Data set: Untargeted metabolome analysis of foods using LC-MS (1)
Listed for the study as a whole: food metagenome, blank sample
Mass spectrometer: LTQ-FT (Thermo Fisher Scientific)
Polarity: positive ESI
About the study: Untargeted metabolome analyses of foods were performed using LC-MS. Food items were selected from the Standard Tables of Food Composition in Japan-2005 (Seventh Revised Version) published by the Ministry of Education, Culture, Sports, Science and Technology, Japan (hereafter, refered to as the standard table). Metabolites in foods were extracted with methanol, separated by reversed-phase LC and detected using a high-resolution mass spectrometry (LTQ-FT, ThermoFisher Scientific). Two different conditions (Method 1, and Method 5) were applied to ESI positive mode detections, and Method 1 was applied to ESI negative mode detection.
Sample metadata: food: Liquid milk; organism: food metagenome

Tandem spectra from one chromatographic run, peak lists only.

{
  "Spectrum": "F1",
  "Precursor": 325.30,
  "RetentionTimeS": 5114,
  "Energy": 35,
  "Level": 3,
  "mz": [130.9484, 135.0320, 169.0807, 176.9288, 185.2022, 191.1356, 208.9975, 213.1395, 243.1734, 247.1971, 249.2857, 257.3803, 279.0537, 307.3951],
  "RelativeIntensity": [10, 4, 7, 9, 4, 8, 6, 9, 7, 38, 15, 11, 11, 100]
}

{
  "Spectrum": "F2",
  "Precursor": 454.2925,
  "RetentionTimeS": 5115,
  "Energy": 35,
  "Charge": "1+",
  "mz": [392.8997, 436.1466],
  "RelativeIntensity": [4, 100]
}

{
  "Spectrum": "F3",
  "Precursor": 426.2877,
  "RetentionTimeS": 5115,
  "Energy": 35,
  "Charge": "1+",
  "mz": [163.0383, 185.2365, 194.8500, 265.2381, 281.0310, 328.0365, 382.2031, 408.3175],
  "RelativeIntensity": [12, 16, 14, 15, 23, 20, 31, 100]
}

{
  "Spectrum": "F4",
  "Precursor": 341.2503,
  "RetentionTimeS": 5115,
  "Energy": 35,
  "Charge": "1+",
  "mz": [110.8507, 185.2034, 232.1456, 294.0825, 307.1250, 325.3198],
  "RelativeIntensity": [4, 4, 5, 6, 7, 100]
}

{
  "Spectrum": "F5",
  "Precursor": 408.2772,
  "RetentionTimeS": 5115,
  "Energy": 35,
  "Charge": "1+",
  "mz": [145.0063, 155.1295, 242.9186, 265.2076, 320.1092, 323.3499, 343.1805, 355.2010, 355.8842, 359.1302, 389.7887, 390.8386],
  "RelativeIntensity": [42, 44, 56, 25, 61, 100, 55, 70, 20, 62, 68, 33]
}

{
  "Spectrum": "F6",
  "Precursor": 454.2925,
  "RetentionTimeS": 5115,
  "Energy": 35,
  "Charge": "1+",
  "mz": [173.0724, 254.9557, 313.2336, 337.4188, 367.7054, 383.3842, 418.8045, 436.2195, 437.2592],
  "RelativeIntensity": [6, 5, 23, 6, 5, 6, 5, 25, 100]
}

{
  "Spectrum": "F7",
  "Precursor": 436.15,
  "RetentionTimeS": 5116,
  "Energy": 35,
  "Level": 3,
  "mz": [308.2160, 381.1837, 393.2394, 424.8893, 433.4011],
  "RelativeIntensity": [7, 22, 100, 7, 20]
}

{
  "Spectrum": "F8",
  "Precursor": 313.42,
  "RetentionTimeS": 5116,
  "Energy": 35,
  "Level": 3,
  "mz": [97.1128, 109.0978, 220.6714, 239.2605],
  "RelativeIntensity": [100, 92, 67, 75]
}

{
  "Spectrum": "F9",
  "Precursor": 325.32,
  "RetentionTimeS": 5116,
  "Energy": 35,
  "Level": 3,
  "mz": [81.5453, 102.7825, 150.9534, 168.9879, 171.1456, 178.1419, 179.0717, 182.9875, 193.1539, 199.0573, 201.2060, 219.1094, 247.2777, 307.1941],
  "RelativeIntensity": [5, 4, 8, 13, 9, 4, 5, 6, 6, 4, 9, 7, 15, 100]
}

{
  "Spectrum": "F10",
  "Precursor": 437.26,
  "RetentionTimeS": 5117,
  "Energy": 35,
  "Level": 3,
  "mz": [268.0821, 377.2519, 393.0696, 394.2010, 394.8540, 419.2074],
  "RelativeIntensity": [24, 10, 14, 100, 12, 13]
}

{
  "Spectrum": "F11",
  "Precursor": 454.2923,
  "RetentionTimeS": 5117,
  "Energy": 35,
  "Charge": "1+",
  "mz": [313.2693, 314.3300, 436.1337, 437.1728],
  "RelativeIntensity": [33, 47, 64, 100]
}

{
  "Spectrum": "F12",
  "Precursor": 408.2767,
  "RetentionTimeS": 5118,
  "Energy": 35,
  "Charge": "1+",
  "mz": [143.1274, 168.9870, 173.0912, 204.9715, 210.8716, 227.1026, 246.9245, 327.1874, 338.0543, 341.2804, 354.8525, 361.3237, 390.3799, 391.3549],
  "RelativeIntensity": [18, 9, 12, 12, 14, 7, 9, 9, 11, 58, 6, 6, 100, 20]
}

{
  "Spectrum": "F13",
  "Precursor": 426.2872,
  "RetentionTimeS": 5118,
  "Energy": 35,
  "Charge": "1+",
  "mz": [163.1064, 268.2313, 314.2296, 363.3307, 381.2765, 385.2858, 408.0879, 409.3362],
  "RelativeIntensity": [4, 20, 14, 14, 8, 5, 100, 26]
}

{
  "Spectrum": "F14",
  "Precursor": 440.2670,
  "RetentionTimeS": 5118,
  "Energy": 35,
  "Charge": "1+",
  "mz": [188.7909, 285.2106, 339.3149, 353.1690, 355.7036, 358.0730, 386.6740, 396.3031, 398.9838, 404.9387, 422.1654, 422.9890, 425.3221, 428.0156],
  "RelativeIntensity": [28, 35, 48, 40, 59, 69, 39, 34, 36, 56, 100, 56, 48, 61]
}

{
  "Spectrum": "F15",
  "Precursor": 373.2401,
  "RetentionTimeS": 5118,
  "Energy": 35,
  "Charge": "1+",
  "mz": [265.2480, 271.1704, 273.1736, 279.1847, 280.7448, 299.2928, 304.3506, 327.3361, 332.1938, 355.1145, 357.8148],
  "RelativeIntensity": [13, 4, 8, 11, 13, 8, 10, 10, 15, 100, 9]
}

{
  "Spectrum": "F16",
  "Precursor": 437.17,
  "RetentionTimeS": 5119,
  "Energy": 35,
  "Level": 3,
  "mz": [133.9736, 154.8461, 345.3555, 393.1968, 394.2522, 419.5236],
  "RelativeIntensity": [6, 9, 5, 58, 100, 40]
}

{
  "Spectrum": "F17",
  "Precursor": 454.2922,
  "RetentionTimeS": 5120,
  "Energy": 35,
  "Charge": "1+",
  "mz": [313.3700, 314.3770, 394.4554, 422.9866, 436.2278, 437.2908],
  "RelativeIntensity": [24, 47, 5, 8, 52, 100]
}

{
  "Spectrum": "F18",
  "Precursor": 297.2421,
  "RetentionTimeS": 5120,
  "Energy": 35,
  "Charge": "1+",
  "mz": [135.0100, 169.1646, 196.7714, 225.1261, 239.0885, 261.3226, 279.2087],
  "RelativeIntensity": [4, 9, 6, 4, 5, 7, 100]
}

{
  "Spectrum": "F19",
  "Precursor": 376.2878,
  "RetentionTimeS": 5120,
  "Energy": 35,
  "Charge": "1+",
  "mz": [141.1293, 157.1726, 228.1857, 241.0895, 263.0127, 299.1087, 311.8389, 326.9894, 335.0949, 341.2650, 345.2547, 358.1735, 359.0993],
  "RelativeIntensity": [5, 7, 24, 15, 5, 8, 10, 22, 6, 100, 10, 29, 60]
}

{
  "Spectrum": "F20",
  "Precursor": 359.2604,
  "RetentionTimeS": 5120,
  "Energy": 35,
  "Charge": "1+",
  "mz": [265.1681, 341.3152],
  "RelativeIntensity": [11, 100]
}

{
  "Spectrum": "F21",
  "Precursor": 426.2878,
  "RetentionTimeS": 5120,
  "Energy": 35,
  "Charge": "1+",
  "mz": [225.2217, 258.9926, 312.0004, 351.0943, 358.9905, 390.2135, 391.1651, 408.0391, 409.2572, 411.1912],
  "RelativeIntensity": [6, 4, 6, 7, 10, 8, 9, 100, 15, 8]
}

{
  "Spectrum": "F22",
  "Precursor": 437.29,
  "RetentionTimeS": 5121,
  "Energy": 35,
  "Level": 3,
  "mz": [330.0081, 339.4511, 366.1205, 388.0883, 393.1410, 394.2467, 401.4206],
  "RelativeIntensity": [21, 18, 8, 8, 42, 100, 9]
}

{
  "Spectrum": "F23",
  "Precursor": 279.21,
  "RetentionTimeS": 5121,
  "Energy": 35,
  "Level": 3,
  "mz": [94.9623, 154.7279, 163.2383, 168.7961, 175.0563, 183.0287, 186.8388, 197.0346, 203.2918, 219.1996, 221.0324, 236.9181, 243.1420, 261.1984],
  "RelativeIntensity": [36, 13, 23, 38, 32, 11, 17, 19, 56, 37, 23, 22, 86, 100]
}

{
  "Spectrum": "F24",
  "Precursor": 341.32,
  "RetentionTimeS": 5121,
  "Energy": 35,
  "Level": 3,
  "mz": [172.9153, 174.2571, 187.1309, 239.2247, 241.3616, 251.0890, 259.4670, 291.6367, 323.4471],
  "RelativeIntensity": [100, 21, 19, 46, 22, 24, 17, 24, 51]
}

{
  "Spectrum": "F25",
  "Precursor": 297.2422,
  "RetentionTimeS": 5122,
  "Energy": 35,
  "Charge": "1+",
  "mz": [183.0428, 196.8326, 233.0968, 239.0284, 251.0270, 261.2510, 279.1535],
  "RelativeIntensity": [7, 11, 6, 10, 8, 9, 100]
}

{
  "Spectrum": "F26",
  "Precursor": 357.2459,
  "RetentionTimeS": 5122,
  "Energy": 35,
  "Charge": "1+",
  "mz": [247.2026, 263.1381, 265.1326, 315.2928, 323.3992, 341.3292, 349.9240],
  "RelativeIntensity": [5, 5, 8, 5, 6, 100, 9]
}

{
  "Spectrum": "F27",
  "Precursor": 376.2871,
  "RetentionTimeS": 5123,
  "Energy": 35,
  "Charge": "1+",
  "mz": [204.0246, 341.2745, 345.4209],
  "RelativeIntensity": [7, 100, 8]
}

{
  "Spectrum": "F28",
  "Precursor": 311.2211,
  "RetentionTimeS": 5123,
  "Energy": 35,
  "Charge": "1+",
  "mz": [155.1366, 221.1660, 253.3047, 258.9698, 267.1757, 270.0625, 293.2283],
  "RelativeIntensity": [7, 7, 5, 16, 5, 13, 100]
}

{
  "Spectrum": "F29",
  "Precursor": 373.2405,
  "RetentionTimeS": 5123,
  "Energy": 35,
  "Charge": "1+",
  "mz": [127.0817, 140.8714, 149.1049, 194.8217, 279.1804, 285.8683, 317.2025, 355.3107],
  "RelativeIntensity": [12, 7, 7, 9, 15, 11, 6, 100]
}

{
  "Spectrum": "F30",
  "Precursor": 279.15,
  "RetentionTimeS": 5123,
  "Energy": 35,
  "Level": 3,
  "mz": [131.0368, 137.0520, 147.0389, 159.2145, 160.8494, 169.1804, 183.0446, 203.0603, 209.2698, 221.2121, 235.4629, 237.2959, 243.1095, 261.3655],
  "RelativeIntensity": [24, 11, 11, 11, 11, 23, 30, 42, 11, 47, 13, 15, 56, 100]
}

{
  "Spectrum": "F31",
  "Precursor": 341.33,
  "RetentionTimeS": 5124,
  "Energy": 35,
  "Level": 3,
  "mz": [107.1180, 121.0061, 132.9729, 135.1131, 137.2333, 231.5007, 233.1305, 245.3339, 251.3515, 257.2166, 260.7744, 287.1620, 299.3674, 323.2805],
  "RelativeIntensity": [16, 30, 13, 22, 12, 19, 80, 22, 62, 8, 15, 11, 10, 100]
}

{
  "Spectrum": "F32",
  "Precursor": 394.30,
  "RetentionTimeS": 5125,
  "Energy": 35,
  "mz": [156.8913, 256.9852, 271.2302, 306.2854, 325.1452, 333.7699, 341.3604, 358.7780, 376.3828],
  "RelativeIntensity": [5, 8, 16, 17, 27, 11, 100, 14, 34]
}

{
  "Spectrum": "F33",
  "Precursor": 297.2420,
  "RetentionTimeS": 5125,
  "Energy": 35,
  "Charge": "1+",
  "mz": [197.1235, 211.1092, 239.2003, 279.2432],
  "RelativeIntensity": [8, 4, 12, 100]
}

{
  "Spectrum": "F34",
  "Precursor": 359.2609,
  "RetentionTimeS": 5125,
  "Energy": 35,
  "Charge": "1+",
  "mz": [251.1061, 269.7055, 341.2965],
  "RelativeIntensity": [13, 6, 100]
}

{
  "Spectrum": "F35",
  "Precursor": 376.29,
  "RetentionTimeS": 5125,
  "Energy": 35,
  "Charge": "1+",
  "mz": [152.9793, 155.9820, 232.9758, 247.0615, 289.3294, 291.1682, 305.1748, 341.3091, 359.1429],
  "RelativeIntensity": [6, 4, 8, 7, 11, 5, 7, 100, 30]
}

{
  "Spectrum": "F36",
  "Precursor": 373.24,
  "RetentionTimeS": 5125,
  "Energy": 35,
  "mz": [160.8944, 178.8711, 208.8942, 245.2338, 254.2624, 265.0127, 281.2928, 303.3114, 337.1205, 339.3578, 355.3428],
  "RelativeIntensity": [5, 9, 6, 8, 7, 12, 25, 12, 6, 13, 100]
}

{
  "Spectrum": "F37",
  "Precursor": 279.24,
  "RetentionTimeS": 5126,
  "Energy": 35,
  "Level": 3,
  "mz": [94.9859, 110.8072, 122.8208, 125.0251, 131.0657, 145.0277, 154.8641, 182.8439, 202.2775, 203.2440, 221.0770, 237.0325, 243.3431, 261.1581],
  "RelativeIntensity": [22, 19, 13, 48, 13, 23, 16, 18, 15, 26, 72, 48, 65, 100]
}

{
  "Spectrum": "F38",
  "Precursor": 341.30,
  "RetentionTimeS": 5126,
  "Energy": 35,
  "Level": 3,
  "mz": [135.2603, 144.9126, 149.1512, 158.9664, 173.0775, 215.4940, 225.2431, 233.1098, 247.1069, 251.3862, 253.5323, 281.1794, 287.1381, 323.4272],
  "RelativeIntensity": [9, 7, 10, 21, 6, 48, 13, 15, 18, 46, 8, 7, 8, 100]
}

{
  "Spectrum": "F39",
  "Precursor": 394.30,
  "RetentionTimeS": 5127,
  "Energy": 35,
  "mz": [122.8627, 134.9216, 216.9635, 236.9260, 250.1936, 257.2364, 266.7952, 326.9995, 341.1702, 345.2869, 362.3529, 365.9548, 376.2882, 377.2276],
  "RelativeIntensity": [11, 39, 16, 30, 100, 36, 10, 12, 92, 13, 19, 10, 39, 52]
}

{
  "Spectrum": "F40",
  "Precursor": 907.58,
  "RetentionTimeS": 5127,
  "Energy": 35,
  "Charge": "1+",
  "mz": [436.1954, 454.1442, 705.3713, 729.3237, 864.0798, 889.6178],
  "RelativeIntensity": [13, 100, 4, 9, 17, 5]
}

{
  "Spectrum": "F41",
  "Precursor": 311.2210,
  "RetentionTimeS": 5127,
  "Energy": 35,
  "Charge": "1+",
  "mz": [186.9356, 211.2652, 213.0667, 265.2906, 269.8334, 275.3077, 293.2728],
  "RelativeIntensity": [6, 7, 6, 5, 8, 8, 100]
}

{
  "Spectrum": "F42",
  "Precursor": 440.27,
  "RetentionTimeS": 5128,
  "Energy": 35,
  "mz": [154.9484, 208.9954, 243.1533, 339.2471, 346.1494, 353.1248, 357.1169, 365.8846, 387.4286, 394.3330, 409.0779, 414.3003, 421.9547, 423.3287],
  "RelativeIntensity": [24, 29, 29, 34, 35, 51, 46, 27, 100, 55, 24, 20, 77, 51]
}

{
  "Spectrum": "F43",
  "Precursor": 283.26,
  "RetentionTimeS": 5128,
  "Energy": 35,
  "mz": [94.8731, 108.8575, 135.1027, 151.0413, 155.0915, 168.9459, 182.9669, 185.0543, 213.1756, 225.2404, 237.2502, 247.1624, 265.1819],
  "RelativeIntensity": [11, 6, 8, 9, 4, 4, 5, 7, 7, 6, 14, 44, 100]
}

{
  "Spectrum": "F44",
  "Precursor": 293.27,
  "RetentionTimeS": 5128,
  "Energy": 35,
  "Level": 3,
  "mz": [123.0778, 153.0541, 163.0733, 167.0268, 175.3881, 196.7854, 217.3342, 228.9622, 233.1489, 235.2073, 247.4172, 249.0306, 251.1580, 275.3195],
  "RelativeIntensity": [17, 16, 8, 9, 16, 8, 7, 5, 6, 8, 14, 5, 22, 100]
}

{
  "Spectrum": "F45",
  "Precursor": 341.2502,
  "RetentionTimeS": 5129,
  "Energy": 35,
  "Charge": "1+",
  "mz": [305.1898, 323.3405],
  "RelativeIntensity": [6, 100]
}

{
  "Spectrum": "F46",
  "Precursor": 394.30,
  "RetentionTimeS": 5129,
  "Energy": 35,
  "mz": [128.9085, 257.6371, 341.1154],
  "RelativeIntensity": [13, 24, 100]
}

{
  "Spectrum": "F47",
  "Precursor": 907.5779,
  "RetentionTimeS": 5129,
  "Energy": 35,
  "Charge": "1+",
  "mz": [313.1295, 355.0406, 392.9402, 430.0529, 436.4526, 454.0939, 665.1601],
  "RelativeIntensity": [4, 17, 9, 4, 9, 100, 13]
}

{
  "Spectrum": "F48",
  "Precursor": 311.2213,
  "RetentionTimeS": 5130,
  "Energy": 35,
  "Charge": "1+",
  "mz": [157.0003, 195.2323, 224.1477, 228.1528, 233.1778, 251.0081, 253.0898, 265.1907, 265.9586, 267.0033, 275.2513, 293.2335],
  "RelativeIntensity": [4, 7, 7, 6, 8, 6, 8, 13, 5, 14, 19, 100]
}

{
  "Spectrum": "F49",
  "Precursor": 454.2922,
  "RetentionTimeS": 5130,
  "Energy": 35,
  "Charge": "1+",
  "mz": [313.1762, 401.3839, 433.2472, 437.1973, 438.2545],
  "RelativeIntensity": [13, 4, 4, 57, 100]
}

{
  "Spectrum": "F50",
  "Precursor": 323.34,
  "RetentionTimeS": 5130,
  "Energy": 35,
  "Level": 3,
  "mz": [119.0233, 138.8701, 154.9257, 169.0124, 171.1450, 183.0878, 197.1886, 223.2485, 245.2072, 247.3724, 249.2907, 259.1280, 295.6003, 305.2859],
  "RelativeIntensity": [12, 11, 16, 20, 13, 43, 17, 17, 28, 25, 12, 11, 12, 100]
}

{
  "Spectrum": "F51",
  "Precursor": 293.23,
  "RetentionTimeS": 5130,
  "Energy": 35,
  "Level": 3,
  "mz": [90.9861, 108.9914, 137.0472, 141.0197, 160.7718, 207.3086, 209.3638, 233.2667, 235.3198, 237.0559, 246.9954, 251.3490, 265.3889, 275.2639],
  "RelativeIntensity": [12, 10, 16, 16, 14, 15, 29, 12, 28, 29, 55, 16, 17, 100]
}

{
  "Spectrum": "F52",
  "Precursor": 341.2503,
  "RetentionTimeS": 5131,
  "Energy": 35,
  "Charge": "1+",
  "mz": [156.9889, 245.0193, 323.3074],
  "RelativeIntensity": [4, 13, 100]
}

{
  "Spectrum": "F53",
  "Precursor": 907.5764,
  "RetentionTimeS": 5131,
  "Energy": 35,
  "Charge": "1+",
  "mz": [313.3498, 454.1707, 539.1321, 554.3019, 679.2669, 812.1063, 863.6149, 875.0388],
  "RelativeIntensity": [23, 100, 24, 30, 24, 9, 28, 58]
}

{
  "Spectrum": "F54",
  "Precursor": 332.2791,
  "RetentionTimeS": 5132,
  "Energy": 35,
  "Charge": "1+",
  "mz": [110.9721, 181.1514, 203.0368, 208.8033, 224.9259, 227.0896, 252.2820, 273.0575, 276.3133, 279.2875, 291.1667, 297.2644, 301.0867, 315.0424],
  "RelativeIntensity": [12, 10, 11, 12, 12, 7, 13, 8, 100, 50, 14, 28, 15, 29]
}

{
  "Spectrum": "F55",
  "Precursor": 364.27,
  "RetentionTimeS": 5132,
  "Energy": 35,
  "mz": [179.0933, 203.1376, 204.1091, 243.0743, 258.3173, 273.2491, 300.2001, 305.1464, 323.1237, 329.2156, 335.1228, 346.1814, 347.1775, 347.9760],
  "RelativeIntensity": [6, 11, 8, 7, 17, 7, 7, 46, 13, 24, 10, 50, 100, 24]
}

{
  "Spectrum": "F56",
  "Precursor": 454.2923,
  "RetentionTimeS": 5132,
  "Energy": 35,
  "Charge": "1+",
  "mz": [172.9293, 310.1344, 313.3354, 314.1736, 315.2593, 411.4190, 414.9508, 436.7282, 438.3123],
  "RelativeIntensity": [12, 31, 38, 64, 67, 12, 34, 44, 100]
}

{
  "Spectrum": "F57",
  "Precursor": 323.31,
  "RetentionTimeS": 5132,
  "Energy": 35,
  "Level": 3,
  "mz": [115.3002, 151.1566, 169.0674, 183.0421, 185.3630, 197.2095, 239.3690, 247.2922, 253.1881, 255.6472, 287.4579, 303.2401, 305.3232, 307.3478],
  "RelativeIntensity": [12, 12, 25, 71, 30, 35, 14, 21, 16, 23, 15, 15, 100, 13]
}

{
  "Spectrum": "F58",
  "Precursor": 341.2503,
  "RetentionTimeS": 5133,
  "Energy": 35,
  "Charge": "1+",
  "mz": [247.2407, 323.2827],
  "RelativeIntensity": [8, 100]
}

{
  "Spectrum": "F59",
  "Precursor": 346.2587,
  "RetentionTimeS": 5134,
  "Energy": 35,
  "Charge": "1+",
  "mz": [121.0469, 137.0652, 152.8270, 187.1259, 235.1674, 236.9853, 245.2352, 279.3281, 283.0182, 293.2281, 304.0538, 310.7495, 328.2057, 329.3338],
  "RelativeIntensity": [50, 18, 16, 36, 32, 15, 17, 43, 26, 34, 20, 81, 100, 22]
}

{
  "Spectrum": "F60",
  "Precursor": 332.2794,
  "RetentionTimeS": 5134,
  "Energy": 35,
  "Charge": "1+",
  "mz": [171.0798, 176.8992, 221.1357, 242.9788, 276.1703, 279.1100, 287.3391, 314.2344, 314.9183],
  "RelativeIntensity": [12, 6, 5, 7, 100, 11, 9, 8, 8]
}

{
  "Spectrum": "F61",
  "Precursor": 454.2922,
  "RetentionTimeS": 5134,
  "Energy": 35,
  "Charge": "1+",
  "mz": [313.3468, 314.2010, 333.3994, 335.2985, 360.3558, 401.2117, 411.1297, 413.9555, 436.2997, 437.3035, 438.2444, 439.2344],
  "RelativeIntensity": [31, 39, 8, 5, 6, 4, 5, 11, 13, 92, 100, 12]
}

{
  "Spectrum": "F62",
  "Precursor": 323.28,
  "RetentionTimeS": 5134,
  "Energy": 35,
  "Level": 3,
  "mz": [131.0241, 154.9465, 163.3691, 168.9374, 173.1688, 183.0388, 197.0728, 211.1502, 243.1754, 245.3149, 247.3298, 287.2825, 295.4406, 305.2949],
  "RelativeIntensity": [7, 11, 8, 19, 8, 27, 89, 11, 13, 18, 23, 20, 21, 100]
}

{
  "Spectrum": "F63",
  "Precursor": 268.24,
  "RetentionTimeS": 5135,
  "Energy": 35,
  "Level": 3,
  "mz": [212.1450],
  "RelativeIntensity": [100]
}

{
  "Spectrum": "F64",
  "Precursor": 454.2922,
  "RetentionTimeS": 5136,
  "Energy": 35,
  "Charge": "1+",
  "mz": [313.3489, 436.1735],
  "RelativeIntensity": [53, 100]
}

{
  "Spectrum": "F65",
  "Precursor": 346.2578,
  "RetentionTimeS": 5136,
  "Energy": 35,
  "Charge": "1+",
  "mz": [134.9760, 169.1418, 173.0389, 183.1261, 199.0654, 209.1469, 227.0699, 248.9436, 251.2310, 275.2702, 279.3009, 293.3117, 310.1148, 310.9125],
  "RelativeIntensity": [25, 43, 25, 41, 33, 22, 32, 45, 58, 31, 100, 40, 44, 31]
}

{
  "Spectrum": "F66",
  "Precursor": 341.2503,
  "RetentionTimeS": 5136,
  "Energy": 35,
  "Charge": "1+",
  "mz": [307.3745, 325.2410],
  "RelativeIntensity": [9, 100]
}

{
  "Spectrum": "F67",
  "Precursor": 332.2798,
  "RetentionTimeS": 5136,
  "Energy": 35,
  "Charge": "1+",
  "mz": [139.0018, 140.9296, 175.2269, 203.0851, 209.0594, 221.0296, 235.2692, 258.9799, 259.7945, 261.0760, 276.1868, 291.1909, 304.1507, 314.1598],
  "RelativeIntensity": [9, 8, 12, 17, 20, 20, 14, 7, 10, 13, 100, 10, 7, 38]
}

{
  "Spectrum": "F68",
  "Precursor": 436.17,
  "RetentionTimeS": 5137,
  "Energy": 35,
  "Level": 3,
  "mz": [282.5143, 393.1718, 418.4750],
  "RelativeIntensity": [19, 100, 8]
}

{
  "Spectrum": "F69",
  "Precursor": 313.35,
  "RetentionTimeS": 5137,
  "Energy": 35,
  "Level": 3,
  "mz": [91.1693, 95.0302, 109.1143, 116.9796, 123.1214, 125.2006, 149.1893, 165.0668, 172.9771, 219.3253, 239.0942, 257.2728],
  "RelativeIntensity": [5, 23, 73, 15, 43, 33, 4, 7, 8, 42, 46, 100]
}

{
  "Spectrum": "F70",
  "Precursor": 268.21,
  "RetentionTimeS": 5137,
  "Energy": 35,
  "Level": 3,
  "mz": [212.0477],
  "RelativeIntensity": [100]
}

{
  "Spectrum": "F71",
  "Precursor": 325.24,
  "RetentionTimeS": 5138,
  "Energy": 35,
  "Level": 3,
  "mz": [116.6535, 165.3751, 171.1749, 199.0273, 245.3194, 247.0838, 251.0658, 289.2675, 307.2203],
  "RelativeIntensity": [6, 21, 10, 8, 12, 5, 16, 7, 100]
}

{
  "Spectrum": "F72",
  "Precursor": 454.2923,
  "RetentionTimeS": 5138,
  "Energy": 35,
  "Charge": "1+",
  "mz": [313.2870, 436.1989],
  "RelativeIntensity": [53, 100]
}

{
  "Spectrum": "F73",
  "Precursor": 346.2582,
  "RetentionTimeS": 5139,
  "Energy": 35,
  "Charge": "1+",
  "mz": [149.1094, 195.2003, 199.1982, 223.1877, 235.9497, 237.1100, 254.9813, 261.0327, 282.0649, 293.2102, 310.1423, 311.0285, 328.3526, 329.0005],
  "RelativeIntensity": [20, 44, 25, 23, 23, 25, 52, 28, 24, 76, 43, 28, 100, 52]
}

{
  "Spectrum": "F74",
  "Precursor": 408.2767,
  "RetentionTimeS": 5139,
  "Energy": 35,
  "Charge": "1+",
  "mz": [215.1717, 225.1953, 226.9742, 251.1458, 262.9922, 265.2540, 295.3362, 323.2823, 341.3007, 343.1242, 377.1692, 390.2618, 391.2227, 392.3817],
  "RelativeIntensity": [6, 6, 8, 8, 8, 9, 9, 21, 49, 8, 11, 100, 24, 8]
}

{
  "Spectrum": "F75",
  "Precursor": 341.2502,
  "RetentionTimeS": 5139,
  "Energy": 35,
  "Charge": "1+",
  "mz": [325.3253],
  "RelativeIntensity": [100]
}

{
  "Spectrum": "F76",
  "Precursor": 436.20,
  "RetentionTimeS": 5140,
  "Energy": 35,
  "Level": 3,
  "mz": [393.1255],
  "RelativeIntensity": [100]
}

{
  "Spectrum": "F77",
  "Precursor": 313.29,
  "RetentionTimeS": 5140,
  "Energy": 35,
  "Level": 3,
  "mz": [94.8765, 96.8768, 108.9332, 111.1652, 121.1386, 123.1398, 137.0745, 151.3885, 165.0002, 179.3845, 238.9319, 257.2909],
  "RelativeIntensity": [10, 5, 10, 12, 6, 6, 19, 9, 13, 7, 21, 100]
}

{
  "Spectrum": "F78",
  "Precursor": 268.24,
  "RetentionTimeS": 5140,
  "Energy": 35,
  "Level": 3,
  "mz": [212.0578],
  "RelativeIntensity": [100]
}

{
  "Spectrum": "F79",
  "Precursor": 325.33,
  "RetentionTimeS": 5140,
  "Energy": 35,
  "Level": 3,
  "mz": [97.1176, 151.1036, 157.2521, 173.0069, 193.1671, 216.9695, 219.0785, 224.1311, 247.2932, 259.0753, 307.2595],
  "RelativeIntensity": [5, 24, 10, 5, 8, 4, 5, 6, 5, 27, 100]
}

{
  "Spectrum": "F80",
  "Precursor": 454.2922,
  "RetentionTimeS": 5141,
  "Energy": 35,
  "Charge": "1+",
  "mz": [313.4106, 393.2304, 436.1840],
  "RelativeIntensity": [42, 4, 100]
}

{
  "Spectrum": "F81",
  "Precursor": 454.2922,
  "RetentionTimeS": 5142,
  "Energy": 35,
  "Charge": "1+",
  "mz": [313.3447, 393.9453, 436.2188, 437.2297],
  "RelativeIntensity": [40, 7, 75, 100]
}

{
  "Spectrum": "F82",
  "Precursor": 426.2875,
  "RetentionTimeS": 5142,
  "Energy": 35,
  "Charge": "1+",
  "mz": [212.1440, 219.9450, 238.0277, 275.1983, 352.0905, 357.2346, 372.8483, 379.8984, 402.2287, 408.1542, 411.1879],
  "RelativeIntensity": [25, 34, 41, 26, 29, 19, 8, 15, 7, 100, 18]
}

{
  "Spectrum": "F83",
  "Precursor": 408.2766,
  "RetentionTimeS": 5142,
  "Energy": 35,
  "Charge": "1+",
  "mz": [147.1458, 199.1342, 201.2585, 227.0434, 257.1128, 265.1791, 271.1029, 285.1921, 323.3932, 341.3059, 358.7307, 367.0557, 373.3896, 390.4292],
  "RelativeIntensity": [6, 9, 8, 8, 9, 9, 6, 6, 12, 100, 10, 8, 23, 80]
}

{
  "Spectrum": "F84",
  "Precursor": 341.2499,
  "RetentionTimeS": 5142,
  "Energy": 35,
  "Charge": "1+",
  "mz": [177.0526, 247.1468, 285.2377, 294.1446, 325.3318, 326.1380],
  "RelativeIntensity": [8, 6, 6, 8, 100, 6]
}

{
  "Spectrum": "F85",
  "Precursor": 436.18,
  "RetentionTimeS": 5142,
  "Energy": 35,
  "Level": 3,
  "mz": [393.2320],
  "RelativeIntensity": [100]
}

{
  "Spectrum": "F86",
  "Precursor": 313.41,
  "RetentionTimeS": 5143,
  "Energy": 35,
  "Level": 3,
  "mz": [92.7515, 95.1752, 96.9399, 108.9887, 123.3052, 151.0041, 165.0754, 191.3406, 193.0060, 219.1021, 237.1028, 238.9977, 257.1012, 295.2690],
  "RelativeIntensity": [10, 35, 9, 15, 20, 17, 10, 9, 10, 24, 11, 36, 100, 7]
}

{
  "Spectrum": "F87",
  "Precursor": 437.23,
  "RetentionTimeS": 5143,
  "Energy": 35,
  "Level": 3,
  "mz": [283.0841, 343.3547, 353.5041, 383.4311, 393.1951, 393.9688, 419.5414, 426.8604],
  "RelativeIntensity": [6, 5, 6, 9, 11, 100, 19, 11]
}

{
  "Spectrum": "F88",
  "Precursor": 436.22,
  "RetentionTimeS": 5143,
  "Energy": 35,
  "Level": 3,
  "mz": [190.8974, 393.2617],
  "RelativeIntensity": [9, 100]
}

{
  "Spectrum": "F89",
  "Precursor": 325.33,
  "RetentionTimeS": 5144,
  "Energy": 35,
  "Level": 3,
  "mz": [117.1521, 140.9608, 149.0298, 168.9509, 173.0819, 183.1531, 185.0800, 191.4495, 197.0691, 198.8793, 242.9302, 247.1757, 249.3004, 307.3654],
  "RelativeIntensity": [4, 5, 7, 7, 12, 9, 21, 7, 6, 8, 4, 9, 8, 100]
}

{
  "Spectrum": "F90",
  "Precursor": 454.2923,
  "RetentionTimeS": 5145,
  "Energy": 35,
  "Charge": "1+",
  "mz": [436.1733, 437.1867],
  "RelativeIntensity": [38, 100]
}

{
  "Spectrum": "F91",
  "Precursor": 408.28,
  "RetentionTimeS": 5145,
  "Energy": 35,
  "mz": [163.0079, 213.0912, 257.0858, 281.1264, 285.1417, 286.8559, 299.3201, 323.3825, 341.3618, 372.8782, 376.2299, 390.0941, 390.9506, 397.8195],
  "RelativeIntensity": [9, 18, 18, 13, 19, 12, 16, 10, 100, 10, 17, 40, 26, 11]
}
